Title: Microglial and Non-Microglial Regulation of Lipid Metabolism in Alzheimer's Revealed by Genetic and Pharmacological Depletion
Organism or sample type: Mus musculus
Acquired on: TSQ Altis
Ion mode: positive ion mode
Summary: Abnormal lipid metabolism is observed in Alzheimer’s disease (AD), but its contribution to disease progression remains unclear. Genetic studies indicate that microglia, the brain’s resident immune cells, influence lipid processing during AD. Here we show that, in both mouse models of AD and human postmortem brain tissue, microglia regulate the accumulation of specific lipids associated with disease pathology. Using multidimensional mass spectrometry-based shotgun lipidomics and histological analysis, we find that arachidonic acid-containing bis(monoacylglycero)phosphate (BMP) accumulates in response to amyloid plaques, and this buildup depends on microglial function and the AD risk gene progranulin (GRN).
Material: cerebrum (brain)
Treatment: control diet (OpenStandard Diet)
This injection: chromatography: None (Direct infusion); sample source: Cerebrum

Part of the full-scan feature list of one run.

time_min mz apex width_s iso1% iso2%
5.25 966.0 1.5e5 7 - -
5.26 931.8 2.4e5 17 - -
5.26 890.0 2.4e5 7 - -
5.26 671.0 2.2e5 12 - -
5.26 625.1 2.2e5 14 - -
5.26 618.2 2.1e5 14 - -
5.26 626.0 1.7e5 16 - -
5.28 705.2 2.4e5 6 - -
5.28 932.7 2.4e5 271 - -
5.28 950.1 2.4e5 20 - -
5.28 655.4 2.3e5 269 - -
5.28 968.3 2.2e5 17 - -
5.28 880.0 2.2e5 6 - -
5.29 661.2 2.4e5 11 - -
5.29 701.9 2.4e5 10 - -
5.29 714.3 2.4e5 6 - -
5.29 973.0 2.3e5 10 - -
5.29 601.7 2.3e5 18 - -
5.29 964.4 2.2e5 20 - -
5.29 690.3 2.0e5 264 - -
5.29 994.2 1.7e5 6 - -
5.30 888.9 2.3e5 8 - -
5.30 665.8 2.2e5 10 - -
5.32 702.6 2.3e5 11 - -
5.32 970.3 2.3e5 262 94 -
5.32 944.2 2.2e5 24 - -
5.32 713.0 2.2e5 27 - -
5.33 967.3 2.3e5 23 - -
5.33 983.5 2.2e5 271 - -
5.34 697.9 2.3e5 13 - -
5.34 678.2 2.3e5 14 - -
5.34 874.0 2.3e5 15 - -
5.34 927.0 2.2e5 264 - -
5.34 929.0 2.1e5 262 - -
5.34 648.7 1.9e5 12 - -
5.34 658.8 1.8e5 14 - -
5.36 865.1 2.4e5 18 - -
5.36 937.4 2.3e5 23 - -
5.36 930.1 2.3e5 10 - -
5.36 624.3 2.2e5 264 - -
5.36 627.0 2.0e5 6 - -
5.37 953.7 2.3e5 269 - -
5.37 647.6 2.3e5 31 - -
5.37 868.9 1.9e5 12 - -
5.38 654.1 2.4e5 6 - -
5.38 660.7 2.2e5 9 - -
5.38 605.0 2.1e5 22 - -
5.38 650.0 1.7e5 10 - -
5.40 657.1 2.3e5 60 - -
5.40 641.8 2.2e5 15 - -
5.40 649.1 2.2e5 280 - -
5.40 959.4 2.1e5 46 - -
5.41 624.8 2.4e5 8 - -
5.41 686.7 2.4e5 21 - -
5.41 941.6 2.3e5 14 - -
5.41 962.5 2.3e5 271 - -
5.41 986.5 2.2e5 274 96 -
5.41 605.9 1.9e5 58 - -
5.42 963.9 2.3e5 15 - -
5.42 689.4 2.2e5 282 - -
5.42 993.8 2.2e5 275 - -
5.42 636.1 2.1e5 14 - -
5.42 613.1 2.0e5 9 - -
5.44 932.1 2.4e5 28 - -
5.44 989.1 2.4e5 278 - -
5.44 995.7 2.3e5 48 - -
5.44 981.3 2.2e5 10 - -
5.44 967.9 2.1e5 273 - -
5.44 645.8 2.0e5 6 - -
5.44 671.9 1.9e5 8 - -
5.45 991.3 2.2e5 275 - -
5.46 960.3 2.3e5 28 - -
5.46 992.3 2.3e5 20 - -
5.46 954.4 2.3e5 273 - -
5.46 869.2 2.2e5 9 - -
5.46 689.9 2.2e5 14 - -
5.46 986.2 2.1e5 5 96 -
5.46 664.3 2.0e5 25 - -
5.46 867.1 2.0e5 12 - -
5.48 627.6 2.4e5 27 - -
5.48 985.8 2.3e5 27 - -
5.48 670.1 2.1e5 5 - -
5.48 716.6 2.1e5 5 - -
5.48 661.0 2.0e5 6 - -
5.48 979.3 2.0e5 6 - -
5.48 607.8 2.0e5 15 - -
5.48 994.9 1.9e5 6 - -
5.48 862.0 1.8e5 6 - -
5.48 655.0 1.8e5 5 - -
5.49 982.1 2.3e5 14 - -
5.49 875.8 2.2e5 11 - -
5.49 984.0 2.2e5 21 - -
5.49 611.1 2.0e5 11 - -
5.49 663.3 2.0e5 9 - -
5.49 666.7 2.0e5 22 - -
5.49 614.0 1.7e5 6 - -
5.50 927.6 2.4e5 22 - -
5.50 972.7 2.3e5 277 - -
5.50 902.0 2.3e5 11 - -
5.52 678.6 2.4e5 33 - -
5.52 890.8 2.2e5 6 - -
5.52 691.0 1.7e5 4 - -
5.53 924.8 2.4e5 6 - -
5.53 635.7 2.1e5 15 - -
5.53 994.0 1.9e5 14 - -
5.53 883.2 1.9e5 5 - -
5.54 962.8 2.4e5 38 - -
5.54 937.9 2.3e5 11 - -
5.54 939.7 2.3e5 10 - -
5.54 649.6 2.3e5 19 - -
5.54 997.6 2.2e5 22 - -
5.54 644.8 2.1e5 14 - -
5.56 958.1 2.4e5 25 - -
5.56 909.3 2.3e5 276 - -
5.56 626.1 2.3e5 12 - -
5.56 894.9 2.2e5 25 - -
5.56 978.9 2.1e5 278 - -
5.56 640.6 2.1e5 26 - -
5.57 967.5 2.4e5 22 - -
5.57 609.0 2.0e5 10 - -
5.57 690.7 2.0e5 9 - -
5.58 714.5 2.0e5 11 - -
5.58 665.5 1.7e5 14 - -
5.60 672.7 2.3e5 11 - -
5.60 666.2 2.3e5 32 - -
5.60 705.3 2.3e5 8 - -
5.60 892.0 2.3e5 9 - -
5.60 602.1 2.3e5 3 - -
5.60 991.8 2.2e5 19 - -
5.60 874.2 2.1e5 15 - -
5.60 728.7 2.0e5 14 - -
5.60 933.0 1.8e5 6 - -
5.61 688.8 2.4e5 32 - -
5.61 975.2 2.2e5 37 - -
5.61 875.6 2.1e5 9 - -
5.61 685.9 2.0e5 11 - -
5.61 925.1 1.8e5 4 - -
5.61 606.7 1.4e5 5 - -
5.62 882.8 2.3e5 8 - -
5.62 881.9 2.3e5 9 - -
5.62 998.1 2.2e5 21 - -
5.62 660.7 2.1e5 5 - -
5.64 625.4 2.3e5 42 - -
5.64 621.7 1.8e5 14 - -
5.64 632.0 1.5e5 7 - -
5.65 961.0 2.4e5 13 - -
5.65 958.9 2.4e5 290 - -
5.65 970.8 2.4e5 22 - -
5.65 655.0 2.4e5 8 - -
5.65 661.3 2.3e5 15 - -
5.65 668.4 2.2e5 13 - -
5.65 720.9 2.1e5 17 - -
5.66 996.1 2.1e5 8 - -
5.66 612.6 2.1e5 17 - -
5.66 714.0 1.9e5 17 - -
5.66 906.0 1.9e5 10 - -
5.68 664.1 2.2e5 14 - -
5.68 903.4 2.2e5 8 - -
5.68 979.1 2.2e5 14 - -
5.68 678.2 1.9e5 14 - -
5.69 924.9 2.4e5 9 - -
5.69 980.8 2.3e5 16 - -
5.70 633.2 2.3e5 13 - -
5.70 715.4 2.3e5 26 - -
5.70 934.7 2.2e5 17 - -
5.70 711.9 2.1e5 10 - -
5.70 626.0 1.7e5 12 - -
5.70 865.0 1.7e5 6 - -
5.72 603.2 2.3e5 23 - -
5.72 987.9 2.3e5 10 89 -
5.72 706.2 2.0e5 14 - -
5.72 919.1 1.9e5 6 - -
5.73 879.3 2.1e5 11 - -
5.73 933.0 2.1e5 5 - -
5.74 936.2 2.3e5 13 - -
5.74 642.0 2.2e5 21 - -
5.74 937.9 2.1e5 10 - -
5.76 868.2 2.1e5 10 - -
5.77 667.2 2.4e5 5 - -
5.77 628.4 2.0e5 26 - -
5.78 649.3 2.2e5 14 - -
5.78 971.2 2.2e5 22 - -
5.78 706.6 2.2e5 18 - -
5.78 984.2 1.8e5 3 - -
5.80 903.7 2.4e5 5 - -
5.80 622.1 2.4e5 41 - -
5.80 994.5 2.4e5 18 - -
5.80 974.8 2.4e5 10 - -
5.80 869.2 2.3e5 5 - -
5.80 719.0 2.3e5 10 - -
5.80 634.6 2.0e5 16 - -
5.81 907.7 2.4e5 12 - -
5.81 654.1 2.1e5 4 - -
5.81 611.6 1.9e5 30 - -
5.81 604.9 1.8e5 6 - -
5.82 698.7 2.4e5 6 - -
5.82 604.2 2.2e5 19 - -
5.82 688.6 2.1e5 14 - -
5.82 640.3 1.6e5 10 - -
5.84 993.6 2.3e5 42 - -
5.84 687.3 2.3e5 10 - -
5.84 656.7 1.9e5 26 - -
5.85 969.0 2.3e5 19 - -
5.85 656.3 2.1e5 57 - -
5.85 997.3 2.1e5 7 - -
5.85 638.8 1.9e5 10 - -
5.85 972.0 1.8e5 6 - -
5.85 639.6 1.3e5 6 - -
5.86 902.8 2.3e5 13 - -
5.86 945.3 2.1e5 18 - -
5.88 939.2 2.4e5 14 - -
5.88 985.3 2.3e5 6 - -
5.88 611.3 2.2e5 45 - -
5.88 640.7 2.2e5 10 - -
5.88 920.9 2.1e5 14 - -
5.88 618.5 1.9e5 27 - -
5.88 614.2 1.8e5 8 - -
5.89 995.4 2.4e5 8 - -
5.89 970.5 2.2e5 14 - -
5.89 978.7 2.2e5 6 - -
5.89 665.6 2.1e5 14 - -
5.91 927.8 2.3e5 39 - -
5.91 986.9 2.1e5 28 - -
5.92 994.7 2.4e5 13 - -
5.92 917.2 2.3e5 10 - -
5.92 933.6 2.3e5 14 - -
5.92 644.2 2.2e5 29 - -
5.92 663.5 2.1e5 10 - -
5.92 645.8 2.1e5 11 - -
5.93 876.0 2.3e5 6 - -
5.93 621.2 2.3e5 7 - -
5.93 627.3 2.2e5 30 - -
5.95 919.2 2.4e5 11 - -
5.95 640.1 2.3e5 25 - -
5.95 643.5 2.3e5 34 - -
5.95 608.7 2.1e5 10 - -
5.95 607.9 2.0e5 30 - -
5.95 980.1 1.7e5 12 - -
5.95 686.3 1.6e5 17 - -
5.96 603.5 2.4e5 22 - -
5.96 705.7 2.3e5 13 - -
5.96 990.4 2.3e5 47 - -
5.97 923.7 2.3e5 26 - -
5.99 633.1 2.3e5 9 - -
5.99 927.4 2.0e5 15 - -
5.99 918.4 1.9e5 10 - -
6.00 678.0 2.4e5 40 - -
6.00 865.4 2.2e5 8 - -
6.00 990.9 2.2e5 29 - -
6.00 604.5 2.0e5 17 - -
6.01 641.1 2.4e5 22 - -
6.01 715.0 2.3e5 10 - -
6.01 613.9 2.2e5 17 - -
6.01 616.5 2.2e5 14 - -
6.01 985.6 2.0e5 22 - -
6.03 744.1 2.1e5 14 - -
6.03 993.0 2.1e5 20 - -
6.03 936.4 2.0e5 6 - -
6.04 923.8 2.2e5 19 - -
6.05 985.0 2.4e5 13 98 -
6.05 617.3 2.4e5 24 - -
6.05 967.6 2.3e5 24 - -
6.05 999.4 2.2e5 10 - -
6.05 661.1 2.1e5 5 - -
6.05 949.5 2.1e5 14 - -
6.07 901.2 2.3e5 12 - -
6.07 664.1 2.2e5 20 - -
6.08 961.4 2.3e5 26 - -
6.08 628.8 2.1e5 22 - -
6.09 705.9 2.3e5 22 - -
6.09 864.3 2.3e5 6 - -
6.09 975.9 2.2e5 34 - -
6.09 640.5 1.8e5 17 - -
6.11 968.2 2.3e5 34 - -
6.11 948.3 2.2e5 5 - -
6.11 940.4 2.2e5 5 - -
6.11 639.5 2.2e5 26 - -
6.11 704.8 2.1e5 10 - -
6.12 992.7 2.0e5 18 - -
6.12 932.5 1.9e5 5 - -
6.13 988.1 2.2e5 24 - -
6.13 627.3 2.1e5 5 - -
6.13 612.3 2.0e5 45 - -
6.13 666.5 1.9e5 10 - -
6.15 602.6 2.4e5 22 - -
6.15 622.5 2.2e5 17 - -
6.15 608.7 1.0e5 10 - -
6.16 966.7 2.4e5 42 - -
6.16 689.8 2.3e5 30 - -
6.16 643.1 2.2e5 80 - -
6.16 625.6 1.9e5 17 - -
6.17 989.3 2.3e5 35 - -
6.17 991.3 2.2e5 25 - -
6.17 618.1 2.1e5 16 - -
6.17 933.2 2.1e5 34 - -
6.17 663.5 2.0e5 6 - -
6.19 620.6 2.0e5 14 - -
6.20 940.1 2.1e5 6 - -
6.20 996.0 1.9e5 8 - -
6.21 605.4 2.4e5 69 - -
6.21 685.7 2.3e5 30 - -
6.21 664.6 2.3e5 34 - -
6.21 656.7 2.3e5 16 - -
6.21 627.6 2.3e5 11 - -
6.21 637.7 2.1e5 7 - -
6.23 993.4 2.3e5 35 - -
6.23 667.9 2.2e5 57 - -
6.24 630.5 2.3e5 17 - -
6.24 604.7 2.3e5 18 - -
6.24 916.2 2.1e5 11 - -
6.24 676.3 1.3e5 7 - -
6.25 906.2 2.3e5 5 - -
6.25 671.4 2.2e5 34 - -
6.25 623.9 2.1e5 17 - -
6.25 642.4 2.1e5 30 - -
6.27 908.3 2.4e5 27 - -
6.27 627.1 2.3e5 30 - -
6.27 874.3 2.2e5 12 - -
6.27 963.0 2.1e5 5 - -
6.28 648.6 2.2e5 14 - -
6.28 613.8 2.1e5 5 - -
6.29 628.9 1.9e5 6 - -
6.29 606.6 1.9e5 24 - -
6.31 992.3 2.3e5 20 - -
6.31 977.4 2.2e5 23 - -
6.32 625.1 2.3e5 51 - -
6.32 668.4 2.2e5 6 - -
6.33 662.7 2.4e5 44 - -
6.33 997.4 2.4e5 18 - -
6.33 643.6 2.1e5 30 - -
6.33 670.9 1.9e5 8 - -
6.35 628.5 2.4e5 31 - -
6.35 901.2 2.2e5 11 - -
6.35 919.0 2.2e5 11 - -
6.35 875.3 2.1e5 6 - -
6.35 713.0 2.0e5 6 - -
6.36 927.6 2.4e5 10 - -
6.36 975.4 2.0e5 22 - -
6.37 603.5 2.4e5 26 - -
6.37 925.4 2.4e5 34 - -
6.39 609.9 2.0e5 39 - -
6.39 919.4 2.0e5 10 - -
6.40 950.5 2.3e5 17 92 -
6.40 969.6 2.3e5 41 - -
6.40 611.5 2.2e5 12 - -
6.40 943.3 1.7e5 5 - -
6.41 955.0 2.3e5 16 - -
6.41 999.4 2.3e5 10 - -
6.41 956.6 2.1e5 28 - -
6.41 608.9 2.1e5 14 - -
6.41 932.3 1.9e5 7 - -
6.43 957.6 2.4e5 7 - -
6.43 875.9 2.0e5 11 - -
6.43 959.1 1.9e5 5 - -
6.44 963.7 2.3e5 17 - -
6.44 618.3 2.0e5 19 - -
6.44 622.2 1.9e5 9 - -
6.45 988.1 2.1e5 43 97 -
6.45 685.9 2.1e5 19 - -
6.45 703.0 1.9e5 17 - -
6.47 944.4 2.3e5 25 - -
6.47 614.1 2.1e5 31 - -
6.47 603.0 2.0e5 14 - -
6.47 612.1 1.9e5 21 - -
6.49 728.7 2.4e5 42 - -
6.49 975.8 2.4e5 14 - -
6.49 633.2 2.1e5 10 - -
6.49 602.1 2.1e5 20 - -
6.49 936.2 2.1e5 7 - -
6.51 608.2 1.8e5 38 - -
6.51 626.1 1.5e5 4 - -
6.52 990.8 2.3e5 11 - -
6.52 617.0 2.3e5 11 - -
6.52 931.9 2.2e5 7 - -
6.52 958.1 2.1e5 11 - -
6.53 907.9 2.3e5 6 80 -
6.53 964.3 2.3e5 34 - -
6.53 962.0 2.2e5 10 - -
6.53 975.0 2.2e5 17 - -
6.53 649.9 2.2e5 13 - -
6.56 949.0 2.3e5 35 - -
6.56 688.1 2.1e5 14 - -
6.56 986.5 2.1e5 19 - -
6.57 635.6 2.3e5 32 - -
6.57 905.0 2.3e5 7 - -
6.57 877.9 2.3e5 19 - -
6.57 615.1 2.3e5 6 - -
6.59 902.3 2.3e5 5 - -
6.59 953.9 2.2e5 14 - -
6.59 960.1 2.1e5 42 - -
6.60 982.9 2.3e5 55 - -
6.60 872.2 2.3e5 20 - -
6.60 962.9 2.3e5 18 - -
6.60 648.1 2.3e5 26 - -
6.60 664.9 2.3e5 27 - -
6.60 948.5 2.2e5 6 - -
6.60 751.9 2.2e5 13 - -
6.60 898.3 2.2e5 5 - -
6.60 875.1 2.1e5 13 - -
6.60 600.7 1.3e5 10 - -
